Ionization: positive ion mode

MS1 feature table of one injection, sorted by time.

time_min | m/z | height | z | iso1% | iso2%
17.53 | 422.323 | 1.6e1 | - | - | -
17.54 | 579.516 | 6.6e1 | - | - | -
17.54 | 660.585 | 6.5e1 | - | - | -
17.54 | 587.482 | 4.2e1 | - | - | -
17.54 | 639.618 | 3.1e1 | - | - | -
17.54 | 535.453 | 2.6e1 | - | - | -
17.54 | 509.441 | 2.3e1 | - | - | -
17.55 | 338.321 | 6.9e1 | - | - | -
17.55 | 658.569 | 6.1e1 | - | - | -
17.55 | 539.493 | 4.1e1 | - | - | -
17.55 | 614.497 | 4.0e1 | - | - | -
17.55 | 573.466 | 3.8e1 | - | - | -
17.55 | 401.911 | 3.7e1 | - | - | -
17.55 | 546.472 | 2.7e1 | - | - | -
17.56 | 680.616 | 6.5e1 | - | - | -
17.56 | 603.507 | 6.0e1 | - | - | -
17.56 | 688.605 | 5.6e1 | 1 | 59 | -
17.56 | 635.575 | 5.6e1 | - | - | -
17.56 | 658.555 | 5.5e1 | - | - | -
17.56 | 574.479 | 5.2e1 | - | - | -
17.56 | 601.493 | 4.7e1 | - | - | -
17.56 | 645.546 | 4.6e1 | - | - | -
17.56 | 524.475 | 4.3e1 | - | - | -
17.56 | 575.485 | 3.6e1 | - | - | -
17.56 | 112.091 | 2.6e1 | - | - | -
17.56 | 498.867 | 2.5e1 | - | - | -
17.56 | 530.811 | 2.2e1 | - | - | -
17.56 | 217.097 | 1.9e1 | - | - | -
17.56 | 540.506 | 7.1e1 | - | - | -
17.56 | 552.505 | 6.9e1 | - | - | -
17.56 | 567.524 | 5.7e1 | - | - | -
17.56 | 704.639 | 5.2e1 | - | - | -
17.56 | 661.586 | 4.1e1 | - | - | -
17.56 | 684.603 | 4.1e1 | - | - | -
17.56 | 560.463 | 3.8e1 | - | - | -
17.56 | 673.589 | 3.7e1 | - | - | -
17.56 | 744.647 | 3.4e1 | - | - | -
17.56 | 304.961 | 3.0e1 | - | - | -
17.56 | 561.474 | 2.7e1 | - | - | -
17.56 | 528.487 | 2.5e1 | - | - | -
17.56 | 545.428 | 1.8e1 | - | - | -
17.57 | 664.617 | 6.8e1 | - | - | -
17.57 | 706.639 | 6.1e1 | - | - | -
17.57 | 702.615 | 6.0e1 | - | - | -
17.57 | 609.555 | 5.6e1 | - | - | -
17.57 | 538.486 | 5.4e1 | - | - | -
17.57 | 614.519 | 4.6e1 | - | - | -
17.57 | 589.494 | 3.8e1 | - | - | -
17.57 | 599.458 | 2.7e1 | - | - | -
17.57 | 625.619 | 2.5e1 | - | - | -
17.57 | 717.648 | 2.4e1 | - | - | -
17.57 | 699.604 | 2.3e1 | - | - | -
17.57 | 492.422 | 1.7e1 | - | - | -
17.58 | 630.538 | 6.7e1 | - | - | -
17.58 | 562.487 | 4.9e1 | - | - | -
17.58 | 656.552 | 4.8e1 | - | - | -
17.58 | 186.149 | 4.3e1 | - | - | -
17.58 | 640.521 | 4.1e1 | - | - | -
17.59 | 273.159 | 4.6e1 | - | - | -
17.59 | 639.615 | 2.7e1 | - | - | -
17.59 | 533.440 | 2.6e1 | - | - | -
17.60 | 662.603 | 7.5e1 | - | - | -
17.60 | 709.653 | 2.4e1 | - | - | -
17.61 | 102.132 | 6.0e1 | - | - | -
17.61 | 105.959 | 4.9e1 | - | - | -
17.61 | 669.547 | 4.7e1 | - | - | -
17.61 | 730.655 | 4.5e1 | - | - | -
17.61 | 583.456 | 1.6e1 | - | - | -
17.61 | 677.597 | 4.5e1 | - | - | -
17.61 | 413.251 | 4.3e1 | - | - | -
17.61 | 959.471 | 3.2e1 | - | - | -
17.61 | 716.651 | 3.2e1 | - | - | -
17.61 | 326.863 | 3.0e1 | - | - | -
17.61 | 494.436 | 1.8e1 | - | - | -
17.62 | 1006.675 | 4.4e1 | - | - | -
17.62 | 548.473 | 4.0e1 | - | - | -
17.63 | 592.520 | 7.9e1 | - | - | -
17.63 | 660.573 | 7.3e1 | - | - | -
17.63 | 141.140 | 2.6e1 | - | - | -
17.63 | 961.476 | 2.6e1 | - | - | -
17.64 | 646.563 | 7.7e1 | - | - | -
17.64 | 692.628 | 6.8e1 | - | - | -
17.64 | 781.117 | 5.8e1 | - | - | -
17.64 | 612.583 | 2.7e1 | - | - | -
17.64 | 431.894 | 2.1e1 | - | - | -
17.64 | 508.901 | 2.0e1 | - | - | -
17.65 | 734.721 | 7.4e1 | - | - | -
17.65 | 624.571 | 6.2e1 | - | - | -
17.65 | 870.679 | 4.2e1 | - | - | -
17.65 | 670.574 | 4.1e1 | - | - | -
17.65 | 554.512 | 4.0e1 | - | - | -
17.65 | 643.549 | 3.9e1 | - | - | -
17.65 | 413.240 | 3.4e1 | - | - | -
17.65 | 705.758 | 2.6e1 | - | - | -
17.65 | 774.738 | 1.6e1 | - | - | -
17.65 | 1347.592 | 1.4e1 | - | - | -
17.66 | 537.876 | 6.4e1 | - | - | -
17.66 | 550.483 | 6.0e1 | 1 | 50 | -
17.66 | 696.605 | 5.1e1 | - | - | -
17.66 | 666.752 | 4.4e1 | - | - | -
17.66 | 1006.652 | 3.8e1 | - | - | -
17.66 | 530.806 | 3.6e1 | - | - | -
17.66 | 560.479 | 3.3e1 | - | - | -
17.66 | 1222.621 | 3.3e1 | - | - | -
17.66 | 674.593 | 6.5e1 | - | - | -
17.66 | 802.714 | 5.7e1 | - | - | -
17.66 | 643.532 | 4.2e1 | - | - | -
17.66 | 597.561 | 2.4e1 | - | - | -
17.67 | 605.851 | 6.0e1 | - | - | -
17.67 | 596.546 | 5.5e1 | - | - | -
17.67 | 938.677 | 5.3e1 | - | - | -
17.67 | 1110.671 | 5.0e1 | - | - | -
17.67 | 658.562 | 5.0e1 | - | - | -
17.67 | 614.510 | 3.9e1 | - | - | -
17.67 | 1210.601 | 3.4e1 | - | - | -
17.67 | 760.693 | 3.0e1 | - | - | -
17.67 | 1382.624 | 2.9e1 | - | - | -
17.67 | 1414.567 | 2.2e1 | - | - | -
17.67 | 1045.667 | 2.1e1 | - | - | -
17.67 | 1174.577 | 2.0e1 | - | - | -
17.67 | 102.095 | 2.0e1 | - | - | -
17.68 | 974.728 | 7.7e1 | - | - | -
17.68 | 648.580 | 7.3e1 | - | - | -
17.68 | 688.611 | 4.9e1 | - | - | -
17.68 | 661.573 | 4.6e1 | - | - | -
17.68 | 685.580 | 3.2e1 | - | - | -
17.68 | 547.457 | 2.7e1 | - | - | -
17.68 | 902.638 | 2.2e1 | - | - | -
17.68 | 780.820 | 2.0e1 | - | - | -
17.68 | 834.658 | 1.8e1 | - | - | -
17.69 | 1042.692 | 7.1e1 | - | - | -
17.69 | 673.834 | 5.7e1 | - | - | -
17.69 | 659.576 | 3.8e1 | - | - | -
17.69 | 1314.629 | 3.6e1 | - | - | -
17.69 | 561.466 | 2.5e1 | - | - | -
17.69 | 960.467 | 2.1e1 | - | - | -
17.70 | 673.827 | 5.6e1 | - | - | -
17.70 | 1178.666 | 5.0e1 | - | - | -
17.70 | 877.772 | 5.0e1 | - | - | -
17.70 | 1074.632 | 4.9e1 | - | - | -
17.70 | 1221.642 | 4.6e1 | - | - | -
17.70 | 656.556 | 4.6e1 | - | - | -
17.70 | 728.659 | 4.5e1 | - | - | -
17.70 | 959.483 | 3.1e1 | - | - | -
17.71 | 564.495 | 7.1e1 | - | - | -
17.71 | 809.787 | 5.7e1 | - | - | -
17.71 | 642.533 | 5.2e1 | - | - | -
17.71 | 595.550 | 4.7e1 | - | - | -
17.71 | 338.328 | 4.3e1 | - | - | -
17.71 | 1142.624 | 3.5e1 | - | - | -
17.71 | 613.500 | 3.4e1 | - | - | -
17.71 | 586.474 | 3.1e1 | - | - | -
17.71 | 1550.471 | 2.0e1 | - | - | -
17.72 | 607.532 | 5.9e1 | - | - | -
17.72 | 635.574 | 5.2e1 | - | - | -
17.72 | 401.909 | 5.0e1 | - | - | -
17.72 | 597.567 | 3.0e1 | - | - | -
17.72 | 1217.664 | 3.0e1 | - | - | -
17.72 | 546.467 | 2.9e1 | - | - | -
17.72 | 242.918 | 2.8e1 | - | - | -
17.72 | 909.697 | 2.8e1 | - | - | -
17.72 | 1249.597 | 1.9e1 | - | - | -
17.72 | 678.608 | 7.2e1 | - | - | -
17.72 | 582.549 | 7.1e1 | - | - | -
17.72 | 646.574 | 6.8e1 | - | - | -
17.72 | 676.612 | 6.5e1 | - | - | -
17.72 | 704.610 | 6.1e1 | - | - | -
17.72 | 809.773 | 4.8e1 | - | - | -
17.72 | 560.469 | 4.3e1 | - | - | -
17.72 | 584.462 | 2.8e1 | - | - | -
17.72 | 533.429 | 2.5e1 | - | - | -
17.72 | 542.519 | 2.0e1 | - | - | -
17.73 | 822.450 | 5.7e1 | - | - | -
17.73 | 609.555 | 5.4e1 | - | - | -
17.73 | 1021.547 | 5.2e1 | - | - | -
17.73 | 716.623 | 4.9e1 | - | - | -
17.73 | 577.487 | 4.6e1 | - | - | -
17.73 | 273.156 | 4.5e1 | - | - | -
17.73 | 641.523 | 3.9e1 | - | - | -
17.73 | 549.469 | 3.8e1 | - | - | -
17.73 | 559.452 | 3.0e1 | - | - | -
17.73 | 977.685 | 2.8e1 | - | - | -
17.73 | 871.688 | 1.4e1 | - | - | -
17.74 | 646.559 | 7.4e1 | - | - | -
17.74 | 660.581 | 7.4e1 | - | - | -
17.74 | 644.562 | 6.3e1 | - | - | -
17.74 | 591.514 | 6.1e1 | - | - | -
17.74 | 579.513 | 5.9e1 | - | - | -
17.74 | 710.620 | 3.9e1 | - | - | -
17.74 | 532.432 | 3.1e1 | - | - | -
17.74 | 1045.687 | 2.7e1 | - | - | -
17.74 | 496.446 | 2.1e1 | - | - | -
17.75 | 638.590 | 7.5e1 | - | - | -
17.75 | 624.589 | 7.3e1 | - | - | -
17.75 | 741.816 | 5.7e1 | - | - | -
17.75 | 672.581 | 5.2e1 | - | - | -
17.75 | 601.487 | 4.2e1 | - | - | -
17.75 | 1142.609 | 2.4e1 | - | - | -
17.76 | 633.564 | 5.4e1 | - | - | -
17.76 | 637.583 | 5.4e1 | - | - | -
